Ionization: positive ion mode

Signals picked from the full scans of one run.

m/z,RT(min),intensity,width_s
717.192,5.55,2.5e1,7
716.212,5.56,4.0e1,4
177.054,5.56,3.2e1,3
400.213,5.56,4.5e1,3
597.158,5.57,5.0e1,4
317.244,5.57,3.6e1,3
592.202,5.58,7.9e1,3
793.190,5.58,4.0e1,5
773.257,5.59,3.2e1,4
373.133,5.59,1.9e1,5
111.019,5.61,5.4e1,24
741.229,5.62,5.7e1,4
431.169,5.62,4.1e1,6
822.314,5.62,2.3e1,3
491.111,5.63,3.0e1,2
111.981,5.63,2.8e1,4
128.951,5.64,5.4e1,54
468.236,5.64,5.2e1,3
641.198,5.64,2.2e1,4
867.251,5.66,2.5e1,4
766.286,5.67,6.5e1,4
177.059,5.67,2.3e1,7
551.137,5.67,3.3e1,4
283.154,5.67,2.8e1,4
780.298,5.67,2.0e1,3
997.301,5.68,3.5e1,5
508.083,5.68,3.3e1,3
799.232,5.68,2.3e1,7
130.967,5.70,5.9e1,47
741.198,5.71,5.8e1,3
431.191,5.72,4.1e1,7
494.127,5.72,3.7e1,6
491.115,5.72,2.9e1,4
711.192,5.73,7.9e1,3
580.132,5.73,4.4e1,3
285.166,5.74,7.4e1,7
627.278,5.76,2.6e1,3
186.957,5.77,4.1e1,14
461.200,5.78,6.3e1,4
426.193,5.78,3.0e1,2
1002.314,5.79,2.3e1,3
613.310,5.80,4.3e1,4
595.293,5.80,4.0e1,3
817.242,5.80,2.2e1,5
1001.297,5.81,3.3e1,4
219.100,5.83,7.5e1,3
831.179,5.83,7.0e1,4
177.057,5.83,2.7e1,4
1052.083,5.84,3.4e1,4
141.960,5.85,4.4e1,20
985.441,5.85,2.6e1,5
113.963,5.86,8.2e1,8
210.022,5.86,4.6e1,3
401.131,5.89,4.9e1,5
827.279,5.89,4.8e1,5
775.209,5.89,7.0e1,4
831.230,5.90,9.3e1,2
121.029,5.90,6.1e1,5
421.153,5.90,2.2e1,4
237.959,5.92,9.5e1,4
689.207,5.93,7.3e1,5
527.156,5.93,5.3e1,3
358.142,5.93,4.5e1,4
718.204,5.94,2.3e1,4
367.102,5.94,6.2e1,6
829.290,5.94,5.9e1,5
341.140,5.94,4.4e1,5
1027.326,5.94,2.3e1,5
828.292,5.95,4.1e1,7
703.258,5.95,2.5e1,5
690.219,5.96,2.5e1,3
745.200,5.97,5.6e1,5
130.964,5.97,5.5e1,4
687.187,5.98,8.9e1,3
687.197,5.99,6.7e1,4
685.178,5.99,4.1e1,3
169.975,6.00,2.5e1,6
800.256,6.01,1.9e1,5
186.957,6.02,4.4e1,9
503.258,6.03,2.2e1,4
469.107,6.04,9.4e1,2
673.235,6.04,3.8e1,5
470.116,6.04,2.7e1,4
233.082,6.04,1.9e1,3
631.166,6.05,7.2e1,4
599.118,6.05,3.7e1,3
719.222,6.05,3.0e1,8
353.084,6.05,9.0e1,5
1001.290,6.08,2.1e1,5
527.154,6.09,4.7e1,6
827.271,6.10,9.3e1,3
671.199,6.10,9.1e1,5
822.314,6.10,2.7e1,3
145.934,6.10,2.0e1,4
479.125,6.10,1.9e1,7
672.195,6.11,3.4e1,4
112.017,6.11,3.3e1,20
331.083,6.11,7.3e1,6
761.205,6.11,4.4e1,5
493.138,6.11,3.0e1,7
590.207,6.11,2.2e1,3
829.286,6.12,7.3e1,6
711.179,6.12,5.0e1,6
830.309,6.12,3.5e1,5
100.508,6.13,2.0e1,27
865.249,6.14,2.7e1,4
817.226,6.15,4.3e1,5
509.154,6.15,3.2e1,5
797.266,6.16,3.5e1,2
211.131,6.16,3.3e1,5
111.981,6.21,2.1e1,4
823.332,6.22,8.8e1,3
447.224,6.22,3.2e1,4
477.134,6.22,2.9e1,5
659.195,6.22,7.4e1,6
801.221,6.22,6.8e1,6
761.232,6.22,3.5e1,4
115.075,6.24,2.9e1,4
442.257,6.24,2.4e1,5
115.963,6.26,2.6e1,3
865.258,6.27,1.9e1,4
331.084,6.28,6.9e1,4
287.057,6.28,4.9e1,5
509.145,6.29,5.2e1,3
161.132,6.31,8.2e1,4
377.216,6.31,2.5e1,4
145.932,6.31,2.2e1,4
613.157,6.32,6.4e1,5
197.151,6.32,6.2e1,5
807.344,6.32,4.9e1,2
394.243,6.32,3.8e1,4
895.278,6.32,3.7e1,3
209.150,6.32,3.4e1,3
415.176,6.33,3.8e1,6
257.232,6.33,2.9e1,4
683.361,6.33,2.7e1,3
714.288,6.33,2.4e1,6
671.181,6.34,2.2e1,3
475.124,6.35,3.4e1,4
447.223,6.36,7.9e1,2
442.261,6.36,6.6e1,5
457.111,6.37,5.5e1,4
479.153,6.38,3.8e1,3
112.015,6.38,2.8e1,13
806.707,6.39,7.8e1,4
832.149,6.39,7.0e1,6
965.285,6.39,6.1e1,3
141.958,6.39,4.8e1,8
1196.300,6.39,4.5e1,4
799.280,6.39,4.0e1,5
805.684,6.39,2.8e1,4
521.265,6.39,2.5e1,5
872.178,6.39,1.9e1,4
1574.506,6.40,9.2e1,3
281.226,6.40,6.2e1,2
879.159,6.40,5.6e1,5
745.210,6.40,3.2e1,3
1611.388,6.40,2.9e1,3
409.098,6.40,2.5e1,5
110.019,6.40,2.0e1,18
177.056,6.41,6.6e1,6
574.165,6.41,2.5e1,4
573.162,6.41,1.9e1,3
255.215,6.42,5.6e1,6
819.191,6.42,2.5e1,5
417.081,6.43,4.6e1,4
195.139,6.44,3.5e1,5
973.385,6.44,2.6e1,4
166.087,6.46,3.5e1,5
405.119,6.49,5.4e1,6
111.981,6.51,3.0e1,9
839.261,6.52,2.2e1,4
699.191,6.54,2.7e1,5
115.966,6.54,2.2e1,10
315.231,6.61,7.8e1,6
549.302,6.61,6.8e1,5
141.960,6.61,4.2e1,14
186.958,6.62,4.8e1,7
113.964,6.64,6.9e1,41
801.273,6.64,2.3e1,6
315.237,6.65,5.0e1,3
156.969,6.66,1.9e1,3
128.952,6.71,6.3e1,78
557.169,6.73,6.2e1,3
843.229,6.73,5.4e1,5
141.962,6.73,5.3e1,11
838.288,6.75,6.0e1,2
839.258,6.76,3.0e1,6
159.965,6.76,2.0e1,3
821.237,6.77,4.4e1,4
169.977,6.77,2.0e1,5
130.967,6.78,7.4e1,56
112.016,6.78,3.8e1,41
115.962,6.80,2.0e1,4
110.017,6.83,2.3e1,14
207.067,6.86,2.1e1,4
113.965,6.87,8.1e1,28
115.966,6.89,2.2e1,18
803.238,6.91,2.7e1,6
186.960,6.92,6.6e1,14
812.330,6.92,1.9e1,3
415.156,6.93,4.1e1,4
838.271,6.93,2.6e1,5
843.214,6.93,2.0e1,5
285.171,6.94,4.1e1,9
169.979,6.95,2.0e1,10
809.242,6.97,2.3e1,3
111.984,6.97,2.3e1,4
186.956,6.98,5.4e1,6
821.249,6.98,3.7e1,6
273.191,6.98,3.1e1,6
291.194,6.98,2.4e1,3
557.167,6.98,8.4e1,5
631.148,6.98,3.5e1,5
169.983,6.98,2.0e1,6
809.217,6.99,3.0e1,7
112.955,7.01,2.5e1,4
186.960,7.02,5.4e1,4
839.238,7.04,4.3e1,4
861.218,7.04,2.3e1,6
141.959,7.04,5.4e1,13
430.002,7.05,4.8e1,3
509.149,7.05,2.1e1,7
330.074,7.07,5.3e1,7
549.133,7.09,7.7e1,3
130.964,7.09,6.0e1,9
186.959,7.10,4.3e1,3
601.315,7.12,2.0e1,3
301.073,7.13,8.3e1,7
709.378,7.14,8.8e1,4
1091.507,7.14,7.4e1,3
387.152,7.14,5.8e1,6
692.363,7.14,5.7e1,6
594.294,7.14,5.6e1,4
267.065,7.14,5.3e1,9
529.154,7.14,4.3e1,5
386.159,7.14,3.4e1,4
1039.598,7.14,2.9e1,5
177.128,7.15,9.6e1,5
235.171,7.15,9.1e1,6
706.374,7.15,7.7e1,3
695.404,7.15,6.3e1,5
135.119,7.15,5.3e1,4
719.370,7.15,4.8e1,6
594.279,7.15,4.8e1,7
167.143,7.15,4.4e1,7
121.099,7.15,2.1e1,4
362.136,7.15,2.1e1,4
257.194,7.15,9.2e1,9
159.119,7.15,8.0e1,8
307.090,7.15,6.5e1,8
424.155,7.15,4.4e1,9
171.106,7.15,3.2e1,7
382.157,7.15,3.0e1,5
723.360,7.15,2.1e1,5
557.169,7.16,8.5e1,8
133.099,7.16,4.8e1,4
107.087,7.16,2.2e1,7
135.115,7.17,4.7e1,5
384.156,7.17,3.7e1,4
475.341,7.17,1.9e1,5
718.383,7.18,2.4e1,5
388.151,7.18,1.9e1,6
112.013,7.19,2.7e1,4
360.272,7.20,7.0e1,3
962.433,7.20,2.4e1,4
235.169,7.20,5.7e1,4
177.126,7.20,4.9e1,5
353.225,7.22,4.2e1,2
764.284,7.22,2.8e1,9
360.279,7.24,6.8e1,3
169.979,7.26,2.2e1,7
549.138,7.27,4.2e1,6
139.988,7.28,2.1e1,7
128.952,7.31,7.1e1,20
141.961,7.34,4.7e1,17
111.982,7.35,2.9e1,15
115.963,7.37,2.3e1,11
396.224,7.38,5.9e1,7
432.116,7.38,2.9e1,5
433.109,7.38,2.6e1,3
231.050,7.38,2.4e1,6
127.039,7.38,2.3e1,5
130.967,7.39,6.7e1,22
473.139,7.39,3.2e1,4
169.975,7.40,2.1e1,8
401.183,7.41,5.0e1,4
186.958,7.42,6.6e1,12
100.508,7.42,2.2e1,16
331.085,7.43,2.9e1,6
110.018,7.43,2.4e1,16
145.931,7.43,2.0e1,13
139.989,7.46,2.1e1,10
123.118,7.48,2.2e1,4
510.195,7.49,7.2e1,4
283.065,7.49,7.0e1,3
238.067,7.49,6.2e1,4
324.090,7.49,4.9e1,4
211.132,7.49,3.9e1,5
186.957,7.51,5.4e1,3
843.219,7.53,3.9e1,4
525.137,7.53,2.3e1,5
885.249,7.54,3.7e1,10
599.178,7.54,3.3e1,4
557.163,7.54,3.2e1,9
508.364,7.56,9.5e1,4
159.118,7.56,9.3e1,9
713.401,7.56,8.5e1,8
699.425,7.56,5.9e1,4
723.394,7.56,5.3e1,5
696.396,7.56,4.6e1,4
384.170,7.56,3.1e1,4
996.431,7.56,2.2e1,3
599.167,7.56,2.2e1,3
362.292,7.57,6.3e1,11
1100.559,7.57,5.6e1,5
301.250,7.57,4.7e1,7
886.245,7.57,2.5e1,6
737.374,7.57,1.9e1,5
1098.555,7.58,6.9e1,5
710.409,7.58,5.1e1,5
851.543,7.58,4.4e1,6
171.102,7.58,4.4e1,3
151.112,7.58,4.2e1,6
150.139,7.58,3.6e1,6
614.309,7.58,3.5e1,3
125.098,7.58,2.3e1,4
121.103,7.58,2.2e1,4
481.318,7.59,5.9e1,4
882.486,7.59,2.8e1,4
521.305,7.59,2.2e1,4
349.282,7.59,2.0e1,5
267.067,7.60,5.7e1,7
617.306,7.60,2.3e1,7
768.330,7.60,2.3e1,6
736.392,7.62,3.3e1,10
130.969,7.64,3.5e1,6
369.204,7.64,5.7e1,3
496.215,7.65,5.2e1,7
569.359,7.65,4.8e1,4
427.191,7.65,3.0e1,4
137.132,7.66,8.9e1,7
133.102,7.66,8.9e1,7
602.324,7.66,8.7e1,5
119.085,7.66,7.6e1,9
487.235,7.66,5.2e1,9
121.100,7.66,4.8e1,8
123.079,7.66,2.7e1,6
583.344,7.66,2.6e1,4
135.117,7.67,8.5e1,11
596.322,7.67,6.3e1,4
452.221,7.67,4.6e1,7
105.070,7.67,4.6e1,7
409.290,7.67,3.4e1,5
107.087,7.67,2.8e1,10
982.483,7.67,2.6e1,5
453.269,7.68,4.7e1,4
277.082,7.71,1.9e1,3
280.098,7.72,3.6e1,5
749.306,7.73,3.7e1,5
267.099,7.74,4.3e1,3
467.276,7.74,2.6e1,10
273.083,7.75,5.1e1,4
453.276,7.75,3.7e1,4
538.165,7.75,2.6e1,5
268.078,7.76,4.7e1,8
467.266,7.76,3.2e1,4
504.221,7.76,2.4e1,6
257.101,7.81,7.9e1,7
159.966,7.82,2.0e1,4
186.958,7.83,6.1e1,10
257.105,7.83,5.5e1,9
111.983,7.84,3.1e1,11
143.959,7.86,2.2e1,6
602.351,7.87,6.8e1,11
682.274,7.87,3.2e1,11
139.987,7.87,2.2e1,11
576.200,7.87,2.1e1,4
257.227,7.89,6.1e1,5
680.256,7.89,4.3e1,4
684.254,7.89,2.4e1,7
169.982,7.89,2.1e1,6
110.017,7.89,2.0e1,7
505.290,7.90,3.8e1,3
283.245,7.91,5.0e1,3
641.256,7.91,3.0e1,4
569.316,7.91,2.6e1,3
679.265,7.91,3.3e1,3
513.292,7.91,3.2e1,6
156.969,7.91,1.9e1,7
299.239,7.92,3.9e1,4
110.021,7.96,2.5e1,4
505.286,7.97,3.0e1,5
111.984,7.99,2.7e1,5
143.957,7.99,2.0e1,5
679.261,8.01,2.8e1,4
100.509,8.01,2.8e1,16
169.978,8.01,2.4e1,11
299.239,8.02,2.1e1,5
241.890,8.03,2.1e1,5
